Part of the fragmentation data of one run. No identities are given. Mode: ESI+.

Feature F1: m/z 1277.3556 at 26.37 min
strong (>30%): 281.185 355.164 356.072 429.054 430.203 503.124 504.187 1260.219
medium (5-30%): 267.077 282.120 299.096 325.067 341.053 342.057 359.063 415.018 577.284 578.245 1223.898 1259.271
weak (<5%): 285.004 325.942 369.088 370.067 415.971 651.174 1242.213 1244.155

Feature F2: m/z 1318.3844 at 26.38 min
strong (>30%): 750.853 945.873 1046.018 1234.625 1259.519 1260.443 1265.981 1276.722 1282.496 1301.404 1302.289
medium (5-30%): 391.241 569.508 625.206 687.256 746.758 765.626 847.001 1043.538 1063.363 1112.110 1119.299 1176.308 1217.025 1231.506 1261.660 1284.593 1286.392

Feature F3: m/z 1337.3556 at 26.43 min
strong (>30%): 355.027 356.154 429.095 430.119 503.110
medium (5-30%): 281.004 283.108 324.997 326.898 341.086 342.094 357.085 369.305 415.116 431.153 504.111 505.169 1166.238 1249.387 1251.056 1278.297 1279.202 1280.110 1294.162 1305.358 1319.741 1320.369 1321.153

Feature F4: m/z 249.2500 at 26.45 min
strong (>30%): 132.119
medium (5-30%): 118.120 231.231

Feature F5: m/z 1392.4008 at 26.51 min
strong (>30%): 1334.115 1374.234
medium (5-30%): 920.976 1235.228 1324.461 1331.661 1334.786 1342.860 1353.830 1361.642 1364.843 1368.533 1375.298 1377.276

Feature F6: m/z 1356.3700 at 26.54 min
strong (>30%): 355.075 356.105 357.071 429.090 430.082 431.092 432.147 433.072 504.108 505.090 1339.374
medium (5-30%): 281.086 283.051 326.958 328.068 341.011 341.970 342.962 344.096 358.069 359.080 434.149 503.186 506.233 507.216 580.199 1322.892 1338.163

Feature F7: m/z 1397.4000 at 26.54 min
strong (>30%): 429.225 490.185 796.922 854.870 901.039 1029.984 1069.974 1130.230 1145.173 1146.236 1150.863 1228.244 1291.460 1308.944 1340.307 1379.521
medium (5-30%): 281.111 635.557 895.489 903.536 1174.209 1188.067 1197.225 1224.771 1320.646 1342.943 1383.717 1388.483

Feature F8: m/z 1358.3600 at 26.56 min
strong (>30%): 343.044 355.226 356.153 357.142 358.138 359.179 429.190 430.160 431.149 432.079 433.224 504.222 506.213 507.180 1340.273 1341.372
medium (5-30%): 283.204 341.131 342.023 344.096 371.057 505.255 508.223 1301.922

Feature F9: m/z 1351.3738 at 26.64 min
strong (>30%): 355.051 356.044 429.070 430.002 431.189 503.136
medium (5-30%): 280.981 282.164 325.053 327.038 340.998 342.081 343.118 344.868 357.164 359.063 415.048 416.132 504.154 505.106 578.212 1318.801 1334.206 1335.287
weak (<5%): 417.068 579.181 653.220 1319.693

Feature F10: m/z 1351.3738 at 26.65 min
strong (>30%): 341.027 355.068 356.134 429.064 430.070 503.072 504.131
medium (5-30%): 281.044 325.037 342.084 359.085 415.165 577.221 1318.386 1333.435 1334.254
weak (<5%): 282.095 295.102 326.070 327.120 369.117 370.199 578.243 651.378 1314.786 1317.520 1332.690

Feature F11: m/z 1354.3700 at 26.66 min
strong (>30%): 341.003 355.147 356.050 357.083 429.113 430.128 431.136 503.200 504.082 505.144 1337.339
medium (5-30%): 280.986 282.033 283.054 324.953 326.005 327.004 341.977 342.988 358.077 359.026 432.067 506.063 1266.051 1279.967 1295.461 1335.281 1336.501

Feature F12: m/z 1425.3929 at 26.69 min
strong (>30%): 149.045 207.033 221.085 225.043 266.999 281.052 285.010 299.062 341.018 355.070 359.029
medium (5-30%): 147.066 209.013 226.042 239.095 265.022 282.052 283.050 300.063 326.964 342.020 343.019 344.977 356.073 360.029 361.028 400.984 415.035

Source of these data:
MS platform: LTQ Velos ETD
Run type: blank
Method: LC-MS/MS lipidomics positive mode
Data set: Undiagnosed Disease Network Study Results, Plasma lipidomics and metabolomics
